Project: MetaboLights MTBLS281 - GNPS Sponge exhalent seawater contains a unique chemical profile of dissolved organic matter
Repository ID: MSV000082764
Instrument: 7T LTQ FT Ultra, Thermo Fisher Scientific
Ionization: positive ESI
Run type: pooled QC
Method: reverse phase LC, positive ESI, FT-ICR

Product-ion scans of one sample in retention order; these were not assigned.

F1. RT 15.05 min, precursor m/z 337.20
173.1180:57 273.1917:50 277.1195:45 291.1808:114 301.1758:181 319.0673:999 320.1162:63

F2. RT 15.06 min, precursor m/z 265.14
191.0590:45 201.1086:80 205.1185:104 219.0430:220 223.2320:50 229.0385:118 237.1475:57 247.0471:999 248.0899:52

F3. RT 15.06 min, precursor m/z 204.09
125.9200:404 138.0690:149 143.8747:51 162.0808:52 167.9440:274 172.0683:44 176.0737:87 186.0659:999

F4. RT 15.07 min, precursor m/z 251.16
163.0885:56 187.0812:76 191.0289:103 193.1564:41 195.1226:40 205.0367:195 207.0937:52 215.1112:54 223.0864:76 233.0561:999

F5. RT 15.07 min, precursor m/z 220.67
161.0762:102 174.1677:87 175.1627:144 178.0232:117 179.0581:152 192.0162:161 193.2376:102 202.0274:514 203.0718:999 204.0622:127

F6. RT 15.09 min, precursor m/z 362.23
183.1657:91 298.0441:99 302.1906:83 308.2485:97 316.1715:113 317.0122:185 326.1832:186 327.1671:103 344.1027:999 344.9789:388

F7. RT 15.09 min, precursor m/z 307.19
207.0933:69 233.2050:51 247.1450:66 251.1251:50 261.0894:169 263.1195:49 271.0867:299 288.1191:47 289.0185:999 289.9920:54

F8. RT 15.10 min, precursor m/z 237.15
159.0622:115 163.0077:72 167.0652:63 177.1564:173 181.0542:60 191.0452:267 195.0894:117 201.1636:103 209.0828:97 219.1647:999

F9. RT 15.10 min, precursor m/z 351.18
277.1940:48 287.0183:79 291.1139:85 293.1037:51 305.1402:188 315.1241:221 323.1465:80 332.0965:104 333.0693:999 334.0773:88

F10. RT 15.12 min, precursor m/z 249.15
174.9597:42 185.1703:49 189.0892:55 190.9760:52 193.0115:78 203.1616:124 207.1126:90 213.1511:65 221.1020:72 231.0636:999

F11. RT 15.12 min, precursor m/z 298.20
139.0155:168 142.0166:177 238.0247:68 252.1760:844 252.9900:129 262.2468:87 263.1284:90 270.1408:999 280.1404:408 281.0822:296

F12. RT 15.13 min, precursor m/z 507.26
380.2784:46 426.2184:46 443.0440:85 447.3405:61 453.1044:56 461.2264:77 463.0355:71 471.1544:332 489.1105:999 490.0292:208

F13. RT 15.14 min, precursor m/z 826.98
479.4573:84 667.1594:122 720.7990:108 738.7583:151 773.1823:124 782.3848:209 783.2720:149 791.3900:114 808.2401:999 809.0684:792

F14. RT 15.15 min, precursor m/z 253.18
175.1277:58 189.0699:51 193.0608:59 207.0229:171 209.1468:46 211.0607:75 216.9977:141 225.2146:111 235.0175:999 236.0593:83

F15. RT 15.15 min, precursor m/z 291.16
227.1150:75 231.0953:76 245.0412:173 247.0697:108 249.1641:66 255.0333:153 263.1524:62 272.2477:56 273.0547:999 274.0423:52

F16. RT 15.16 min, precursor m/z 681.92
619.1725:118 620.2817:234 635.5914:124 637.4136:139 645.1435:351 645.8699:134 647.0673:140 662.7861:301 663.3980:999 664.1986:835

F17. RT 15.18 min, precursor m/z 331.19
202.9930:54 231.0719:108 257.0832:49 267.1130:68 269.1426:48 271.1284:86 285.0814:219 295.1828:159 303.2611:50 313.0962:999

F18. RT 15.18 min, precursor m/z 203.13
143.1199:49 147.0391:56 156.9815:91 159.1966:115 161.0402:242 175.1254:250 184.9554:999

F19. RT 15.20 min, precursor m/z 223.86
148.9955:215 162.9951:182 165.0122:373 167.1181:112 176.9926:142 181.1014:138 195.1059:185 205.0332:999 205.9859:707 207.1579:114

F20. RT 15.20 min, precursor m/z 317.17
243.0809:50 255.0461:49 257.1323:65 271.1086:219 273.1106:73 275.1787:42 281.1279:105 289.2611:66 299.1633:999

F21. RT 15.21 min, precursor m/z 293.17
219.1613:217 220.0865:120 233.0174:62 247.1651:155 248.9714:59 257.0908:115 261.1387:42 265.1629:93 275.0519:999

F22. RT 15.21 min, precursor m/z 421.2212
293.2490:99 333.1425:48 357.1814:45 361.1421:62 375.0410:168 375.9607:80 377.1372:49 385.0550:235 403.0541:999 404.2314:47

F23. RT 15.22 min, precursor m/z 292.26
219.1284:999 232.0410:43 246.0659:104 247.1862:76 248.0727:68 256.2010:62 274.0893:635 275.0787:119

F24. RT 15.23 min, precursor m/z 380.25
246.1285:335 247.1386:999 317.0291:57 334.0700:54 335.0554:115 362.1912:348 363.0035:186

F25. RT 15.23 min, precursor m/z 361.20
297.0422:99 299.1064:72 301.1722:79 315.1065:197 316.9478:53 325.0940:186 333.2024:80 342.3087:116 343.0461:999 344.2012:92

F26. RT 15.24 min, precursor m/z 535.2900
453.2908:74 472.1688:59 481.0647:58 489.0187:107 489.8212:102 491.2562:120 499.1520:288 517.0883:999 518.1942:188 526.2925:59

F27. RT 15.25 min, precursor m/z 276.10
135.9855:120 230.2132:329 231.1330:119 232.2222:221 234.0809:136 244.0378:106 248.2184:114 257.2623:116 258.1272:999 259.1142:333

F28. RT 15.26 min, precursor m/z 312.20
249.0562:96 252.1748:112 266.0131:92 267.0546:356 270.0309:94 276.1322:115 279.9487:127 284.2023:127 294.0868:999 295.0565:357

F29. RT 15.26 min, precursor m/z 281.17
217.1413:67 221.1986:55 225.0708:42 235.0732:129 245.0192:114 253.1377:116 263.0571:999

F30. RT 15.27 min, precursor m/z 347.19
272.9655:42 283.1455:76 287.0837:71 301.0578:151 303.1326:45 311.1133:213 319.2008:71 329.1070:999
